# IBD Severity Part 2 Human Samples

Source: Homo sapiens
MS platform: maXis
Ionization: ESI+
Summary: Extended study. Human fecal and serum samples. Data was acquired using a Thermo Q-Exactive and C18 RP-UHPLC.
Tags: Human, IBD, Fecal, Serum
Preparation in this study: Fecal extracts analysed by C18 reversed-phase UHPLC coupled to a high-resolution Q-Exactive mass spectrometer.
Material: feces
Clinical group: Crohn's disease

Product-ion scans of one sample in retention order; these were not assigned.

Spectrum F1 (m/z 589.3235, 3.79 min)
strong (>30%): 586.304 586.805
medium (5-30%): 89.059 133.086 177.112 393.208 587.306 587.811
weak (<5%): 217.106 261.130 305.156 349.182 437.235 578.825

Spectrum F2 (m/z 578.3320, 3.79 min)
strong (>30%): 89.059 133.086 177.112 261.131 305.157 349.182 393.211 437.235
medium (5-30%): 87.043 155.069 173.078 195.124 217.105 221.138 239.149 243.122 287.151 481.264

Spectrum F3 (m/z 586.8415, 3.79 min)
strong (>30%): 89.060 133.086 177.112 261.133 437.237
medium (5-30%): 87.043 155.070 199.096 217.106 239.148 287.148 305.156 331.171 349.184 393.210 481.263 578.324 578.820

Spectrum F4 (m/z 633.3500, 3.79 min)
strong (>30%): 630.330 630.834 631.331
medium (5-30%): 89.060 133.086 177.110 221.138 261.133 305.155 349.182 393.210 437.237 481.263 631.834
weak (<5%): 217.105 622.343

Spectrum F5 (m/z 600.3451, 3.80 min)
strong (>30%): 89.060 133.086 177.111 217.108 261.129 287.149 305.157 349.183 393.212 437.235 481.266
medium (5-30%): 87.045 134.089 173.080 567.294 575.282 575.780 597.310

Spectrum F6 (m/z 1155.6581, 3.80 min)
strong (>30%): 111.041 1096.727 1153.544

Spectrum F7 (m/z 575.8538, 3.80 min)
strong (>30%): 89.059 133.086 177.113 261.130 305.159 393.209 437.239
medium (5-30%): 87.045 173.080 178.114 199.095 217.104 243.120 287.147 331.173 349.183 481.263 525.292

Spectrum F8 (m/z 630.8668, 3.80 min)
strong (>30%): 89.059 133.085 177.112 217.105 261.131 305.158 349.180 437.233 622.345
medium (5-30%): 87.045 221.139 243.123 287.150 393.208 481.259 525.286 619.804 622.842

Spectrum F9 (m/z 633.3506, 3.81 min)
strong (>30%): 133.086 630.331 630.831 631.331
medium (5-30%): 89.060 177.113 261.133 305.158 393.209 437.237 481.267 525.293 612.319 622.345 631.837
weak (<5%): 243.122 349.185 569.314

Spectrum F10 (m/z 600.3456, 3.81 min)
strong (>30%): 89.060 133.086 177.111 261.132 393.209 437.236
medium (5-30%): 87.043 111.043 155.069 173.077 199.096 217.105 243.124 287.150 305.157 349.183 477.228 481.265

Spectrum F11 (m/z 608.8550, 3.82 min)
strong (>30%): 89.060 133.086 177.112 393.210 600.333 600.837
medium (5-30%): 87.044 195.124 199.096 217.105 243.123 261.133 287.149 305.157 331.176 349.183 375.202 437.237

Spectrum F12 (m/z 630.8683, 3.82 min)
strong (>30%): 89.060 133.086 177.112 622.343
medium (5-30%): 155.072 217.104 221.136 243.120 261.132 283.178 305.154 327.201 349.184 375.199 393.208 437.239 481.259 612.314

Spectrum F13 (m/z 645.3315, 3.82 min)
strong (>30%): 611.324 611.826 619.306
medium (5-30%): 89.060 133.086 177.112 305.156 349.183 393.210 612.329 612.827 619.811 620.312 622.319
weak (<5%): 261.130 437.236 481.263 622.818

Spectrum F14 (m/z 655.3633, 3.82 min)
strong (>30%): 652.341 652.844 653.352
medium (5-30%): 89.058 133.086 177.112 261.129 305.157 349.184 393.207 437.238 481.261 644.859 653.853
weak (<5%): 394.216 525.292 589.318 608.792

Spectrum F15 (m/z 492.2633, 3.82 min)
strong (>30%): 89.059 192.104 230.164 243.170 282.073 288.926 289.102 349.090 355.100 391.195 392.304 433.177 447.880 477.568 489.247 490.208 490.253 490.748

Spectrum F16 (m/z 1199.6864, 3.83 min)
strong (>30%): 589.318

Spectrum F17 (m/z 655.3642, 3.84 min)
strong (>30%): 652.343 652.845 653.344
medium (5-30%): 89.060 133.086 177.111 261.133 305.156 349.183 393.209 437.235 481.261 644.358 644.871 653.848
weak (<5%): 87.043 217.105 525.285

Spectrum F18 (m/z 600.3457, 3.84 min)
strong (>30%): 89.060 133.085 177.112 261.131 305.157 349.184 393.209 481.262
medium (5-30%): 87.044 111.044 199.098 217.106 239.147 243.124 287.149 437.235 525.286 569.320

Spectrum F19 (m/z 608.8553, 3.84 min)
strong (>30%): 89.060 133.086 177.112
medium (5-30%): 87.045 195.124 199.095 239.149 243.121 261.132 287.150 305.158 349.183 393.211 437.236 481.265 525.291 600.332 600.840

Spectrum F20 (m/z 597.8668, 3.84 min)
strong (>30%): 89.059 133.085 177.112 261.130 305.159 349.184 393.210 437.237 481.261
medium (5-30%): 87.043 217.104 221.138 243.122 287.147 331.173 375.201 394.211 525.286

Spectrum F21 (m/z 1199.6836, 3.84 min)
strong (>30%): 1028.875 1195.707

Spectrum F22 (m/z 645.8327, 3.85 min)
strong (>30%): 89.060 133.086 177.113 305.157 349.182 393.207 437.238 611.326 611.826 619.307 619.808 644.013
medium (5-30%): 215.139 217.104 261.131 481.261 525.285 612.328

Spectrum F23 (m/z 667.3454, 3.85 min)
strong (>30%): 633.338 633.839 634.342 641.319 641.822
medium (5-30%): 89.060 133.086 305.154 634.843 642.325 642.822 644.327
weak (<5%): 349.180 393.210 437.237 644.828 645.316 664.364

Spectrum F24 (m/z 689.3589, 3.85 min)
strong (>30%): 655.352 655.851 656.356 663.331 663.835
medium (5-30%): 633.337 656.859 664.336 664.851 666.339
weak (<5%): 491.232 611.327 644.313 655.772 685.837

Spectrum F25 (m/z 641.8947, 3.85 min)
strong (>30%): 89.059 133.085 177.112 305.160 349.186 437.237 481.261 611.328 611.827 619.309 619.808
medium (5-30%): 239.147 261.128 287.147 331.175 393.210 525.286 612.328

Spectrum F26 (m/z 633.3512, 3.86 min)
strong (>30%): 630.329 630.830
medium (5-30%): 89.060 133.085 177.111 305.158 349.183 437.236 622.349 622.849 631.332 631.836
weak (<5%): 261.130 287.148 393.210 481.261 525.290

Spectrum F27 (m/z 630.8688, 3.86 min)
strong (>30%): 89.060 133.086 177.111 305.156 437.235 622.346
medium (5-30%): 87.044 155.069 199.096 221.136 243.123 261.131 283.174 331.175 349.183 393.212 481.259 622.850

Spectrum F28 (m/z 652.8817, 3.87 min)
strong (>30%): 89.059 133.086 177.112
medium (5-30%): 111.042 239.149 261.133 283.176 287.149 305.157 327.201 331.178 349.182 375.204 437.234 481.263 525.289 644.353 644.865

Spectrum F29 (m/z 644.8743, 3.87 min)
strong (>30%): 89.059 133.086 261.130 349.186 481.262 641.325
medium (5-30%): 155.072 177.112 215.141 217.103 221.139 305.157 333.063 393.208 437.233 525.292 611.323 641.827

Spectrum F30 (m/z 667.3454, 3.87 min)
strong (>30%): 133.086 633.339 633.839 641.320 641.822
medium (5-30%): 89.060 177.112 217.107 261.131 305.158 331.173 349.184 393.210 437.235 438.236 481.263 634.338 642.323

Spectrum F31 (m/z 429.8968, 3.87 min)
strong (>30%): 142.936 427.229 427.884 428.216
medium (5-30%): 173.073 180.102 219.106 275.134 304.130 305.158 307.164 319.149 333.064 355.664 385.061 385.177 394.213 414.205

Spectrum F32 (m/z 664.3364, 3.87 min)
strong (>30%): 89.059 133.086 177.112 437.234 633.336 633.840 641.319 641.827
medium (5-30%): 261.131 305.156 331.174 349.183 375.204 393.212 394.209 481.260 634.338 642.322

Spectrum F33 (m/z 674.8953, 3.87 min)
strong (>30%): 89.060 133.086 177.111
medium (5-30%): 155.070 217.106 221.138 243.122 261.130 287.149 305.158 349.186 393.212 437.236 481.259 525.292 569.308 666.378 666.874

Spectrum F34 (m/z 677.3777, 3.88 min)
strong (>30%): 133.086 674.355 674.857 675.356
medium (5-30%): 89.059 177.112 243.121 261.132 287.147 305.158 349.182 375.202 393.206 437.237 481.261 525.289 666.366 675.854

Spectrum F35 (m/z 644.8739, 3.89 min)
strong (>30%): 89.059 133.086 177.112 305.157 333.063 393.209
medium (5-30%): 199.097 217.106 243.122 261.130 287.149 331.173 334.067 349.181 419.229 437.236 481.263 525.288

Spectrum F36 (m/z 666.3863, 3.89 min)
strong (>30%): 89.059 133.086 177.113 393.210 633.339 641.320 641.825 663.337
medium (5-30%): 239.149 261.131 305.156 349.183 437.240 481.263 569.316 633.844 663.843 664.337

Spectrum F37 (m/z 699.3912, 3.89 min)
strong (>30%): 696.368 696.872 697.370
medium (5-30%): 89.059 133.086 177.112 261.131 305.156 311.084 349.187 393.212 394.217 437.240 481.264 633.340 652.313 688.390 697.871

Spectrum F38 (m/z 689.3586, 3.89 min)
strong (>30%): 655.353 655.853 663.334 663.833
medium (5-30%): 89.059 133.086 177.113 261.131 305.155 349.184 393.211 437.236 481.261 656.354 664.331 664.839 666.843
weak (<5%): 327.206

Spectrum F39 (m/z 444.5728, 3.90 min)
strong (>30%): 442.893
medium (5-30%): 89.058 133.084 173.078 181.107 215.062 274.124 305.156 315.084 320.089 335.061 390.237 391.195 393.206 406.175 437.236 438.254 442.229

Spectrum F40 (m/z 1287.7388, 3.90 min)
strong (>30%): 311.067 333.058 355.052 1283.766

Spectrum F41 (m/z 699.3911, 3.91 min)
strong (>30%): 696.368 696.871 697.373
medium (5-30%): 89.060 133.086 177.112 243.122 261.131 287.150 305.157 349.185 393.211 437.236 481.265 525.281 569.317 688.393 697.871

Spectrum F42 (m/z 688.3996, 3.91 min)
strong (>30%): 89.060 133.085 655.348 655.851 663.334 663.834
medium (5-30%): 177.112 217.104 261.132 305.156 349.183 393.209 437.235 481.258 525.292 656.359 664.334 685.348

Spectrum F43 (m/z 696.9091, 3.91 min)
strong (>30%): 89.060 133.085 177.111 305.155 437.235 525.287 688.385 688.895
medium (5-30%): 221.138 239.146 261.132 265.167 283.177 349.180 393.211 481.263 569.312 689.384

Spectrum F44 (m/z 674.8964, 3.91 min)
strong (>30%): 89.059 133.086 177.111 666.374
medium (5-30%): 131.071 199.096 221.137 239.147 261.131 283.175 305.157 349.184 375.201 393.212 437.234 481.261 525.285 666.875

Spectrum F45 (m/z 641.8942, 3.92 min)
strong (>30%): 89.060 133.085 177.111 261.131 393.209 437.234 481.261
medium (5-30%): 87.044 134.090 217.104 221.137 243.123 287.149 305.158 327.202 333.061 349.186 525.284

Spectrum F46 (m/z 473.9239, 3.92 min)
strong (>30%): 471.912 472.242
medium (5-30%): 86.098 89.058 130.088 188.106 193.068 217.109 229.156 261.127 305.156 313.131 349.180 393.214 437.240 447.895 462.554 472.342

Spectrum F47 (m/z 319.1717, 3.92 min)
strong (>30%): 134.061 148.076 166.086
medium (5-30%): 106.063 107.073 120.081 124.072 132.079 169.061 176.071 194.081 229.134 231.148
weak (<5%): 126.002 167.031 199.068 251.064

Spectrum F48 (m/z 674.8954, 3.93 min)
strong (>30%): 89.059 133.085 177.112 666.373
medium (5-30%): 87.043 155.072 175.096 221.139 261.130 287.148 305.157 349.185 393.208 437.241 481.263 525.287 666.875 667.373

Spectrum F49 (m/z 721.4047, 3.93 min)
strong (>30%): 133.086 718.385 718.885 719.384
medium (5-30%): 89.060 177.111 221.138 261.131 305.157 349.182 393.211 437.237 481.266 525.288 674.329 710.402 710.895 719.888

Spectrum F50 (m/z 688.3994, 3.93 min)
strong (>30%): 89.060 133.086 177.112 305.158 655.352 655.852 663.332 685.854
medium (5-30%): 261.133 349.183 393.211 437.235 481.264 525.290 569.311 663.834 685.340 686.354

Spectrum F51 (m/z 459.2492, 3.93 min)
strong (>30%): 457.233
medium (5-30%): 89.060 104.054 124.075 129.103 133.083 177.114 180.102 261.133 287.150 299.135 349.183 393.212 404.204 414.300 437.234 456.286
weak (<5%): 439.241

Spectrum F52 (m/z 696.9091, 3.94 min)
strong (>30%): 89.059 133.085 177.112
medium (5-30%): 134.090 199.096 221.140 239.149 283.176 287.147 305.159 327.201 349.184 371.227 375.204 393.210 437.238 481.263 688.389

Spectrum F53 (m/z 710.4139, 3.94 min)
strong (>30%): 89.060 133.086 177.112 677.364 677.867 685.344 685.847
medium (5-30%): 261.129 305.158 349.181 393.209 419.227 437.236 481.259 525.286 678.367 686.346 707.869

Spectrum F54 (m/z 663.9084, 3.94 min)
strong (>30%): 89.059 133.086 177.112
medium (5-30%): 155.069 217.105 221.139 239.150 243.124 261.130 287.147 305.155 331.175 349.185 393.208 437.236 481.262 525.291 569.317

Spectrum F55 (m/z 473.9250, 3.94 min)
strong (>30%): 437.232 471.913 472.243
medium (5-30%): 89.061 120.082 133.084 166.091 177.112 227.121 229.154 233.069 305.153 343.031 349.180 393.211 457.233 463.668 472.336

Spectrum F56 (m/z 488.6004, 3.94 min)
strong (>30%): 486.585 486.920
medium (5-30%): 89.061 120.081 133.086 185.163 213.158 215.139 229.155 243.130 245.184 279.166 393.209 437.237 466.566 474.356 477.565 481.258

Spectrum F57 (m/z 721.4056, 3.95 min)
strong (>30%): 89.059 133.086 177.112 718.382 718.881 719.390
medium (5-30%): 221.138 239.150 261.129 283.176 305.155 349.187 375.201 393.207 437.238 525.288 710.396 719.887

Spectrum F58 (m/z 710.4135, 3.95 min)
strong (>30%): 89.060 133.086 177.112 305.157 393.209 481.264 677.361 677.866 685.342 685.851 707.361 707.869
medium (5-30%): 261.133 331.177 349.181 437.237 525.290 678.373

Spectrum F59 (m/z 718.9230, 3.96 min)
strong (>30%): 89.060 133.085 177.112
medium (5-30%): 221.138 239.150 261.134 283.177 327.199 349.186 371.227 375.200 393.216 419.227 437.238 481.261 569.308 710.401 710.910

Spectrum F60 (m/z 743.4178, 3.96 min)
strong (>30%): 133.085 740.395 740.902 741.396 741.891
medium (5-30%): 89.060 177.112 221.137 261.132 305.159 327.203 349.181 393.212 437.238 481.259 644.003 696.336 732.413

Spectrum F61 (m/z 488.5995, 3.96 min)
strong (>30%): 89.060 437.232 481.255 486.585 486.919
medium (5-30%): 133.085 144.077 146.117 177.112 185.165 261.130 279.168 349.180 393.206 404.702 477.225 477.906 486.241

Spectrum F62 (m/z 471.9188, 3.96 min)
strong (>30%): 84.078 89.061 133.087 177.111 287.146 305.158 349.187 393.210 437.233 438.239 469.232 469.296 470.234
medium (5-30%): 87.043 183.152 217.100 261.131 415.188

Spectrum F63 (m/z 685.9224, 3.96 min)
strong (>30%): 89.059 133.086 177.111
medium (5-30%): 175.097 217.106 221.139 243.125 261.130 283.173 287.150 305.156 331.174 349.183 393.209 437.235 481.260 525.287 569.312

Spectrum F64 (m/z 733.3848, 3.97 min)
strong (>30%): 89.060 133.085 177.113 349.183 393.209 699.379 699.880 700.384 707.362 707.863
medium (5-30%): 221.136 287.148 305.156 437.235 481.261 525.293 700.883 708.364

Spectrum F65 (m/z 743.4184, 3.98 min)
strong (>30%): 89.059 133.086 740.395 740.902 741.398
medium (5-30%): 177.114 261.130 305.157 349.188 393.210 437.237 481.264 525.293 569.310 644.016 732.404 732.913 741.901

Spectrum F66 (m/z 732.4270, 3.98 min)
strong (>30%): 89.060 133.085 177.112 393.209 437.233 699.377 699.878 700.382 707.360 707.860
medium (5-30%): 261.133 305.155 349.181 481.258 525.286 708.359 729.375 729.879

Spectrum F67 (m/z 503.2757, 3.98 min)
strong (>30%): 501.259 501.594
medium (5-30%): 89.058 133.085 166.086 177.112 349.184 437.233 481.258 486.909
weak (<5%): 161.129 175.094 295.112 393.211 448.210 448.550 482.271 491.908

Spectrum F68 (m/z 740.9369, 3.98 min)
strong (>30%): 89.059 133.085 177.112 732.407
medium (5-30%): 134.090 221.138 243.123 261.131 283.178 327.202 349.182 375.200 393.207 437.235 481.266 525.289 569.320 732.906

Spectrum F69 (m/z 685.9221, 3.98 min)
strong (>30%): 89.060 133.086 481.262
medium (5-30%): 175.095 177.112 239.148 243.122 261.132 287.150 305.155 331.174 349.181 393.205 419.227 437.234 463.252 525.285 569.310

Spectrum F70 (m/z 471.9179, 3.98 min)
strong (>30%): 89.060 133.086 261.131 393.207 437.237
medium (5-30%): 86.094 87.042 111.043 144.078 177.113 180.099 217.102 243.123 349.182 375.194 394.206 469.303 470.312

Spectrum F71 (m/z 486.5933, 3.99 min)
strong (>30%): 89.058 133.086 217.103 393.204 437.234 481.262
medium (5-30%): 87.044 166.089 177.114 210.114 221.134 261.126 305.161 345.142 349.186 359.159 427.221 484.305

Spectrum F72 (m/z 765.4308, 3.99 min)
strong (>30%): 133.085 762.411 762.910 763.415
medium (5-30%): 89.058 177.112 261.128 305.161 349.184 393.214 394.223 437.238 481.257 718.347 754.434 754.930 755.429 763.918

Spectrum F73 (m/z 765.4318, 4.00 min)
strong (>30%): 89.061 133.085 177.112 762.409 762.912 763.423 763.907
medium (5-30%): 305.160 349.186 375.203 393.206 437.233 481.259 525.291 569.318 754.425 754.927 755.425

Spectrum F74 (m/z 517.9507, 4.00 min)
strong (>30%): 515.935 516.266
medium (5-30%): 89.060 133.085 217.107 291.169 305.158 349.184 393.211 395.209 437.231 438.247 459.222 481.262 482.269 499.571 515.251 515.282
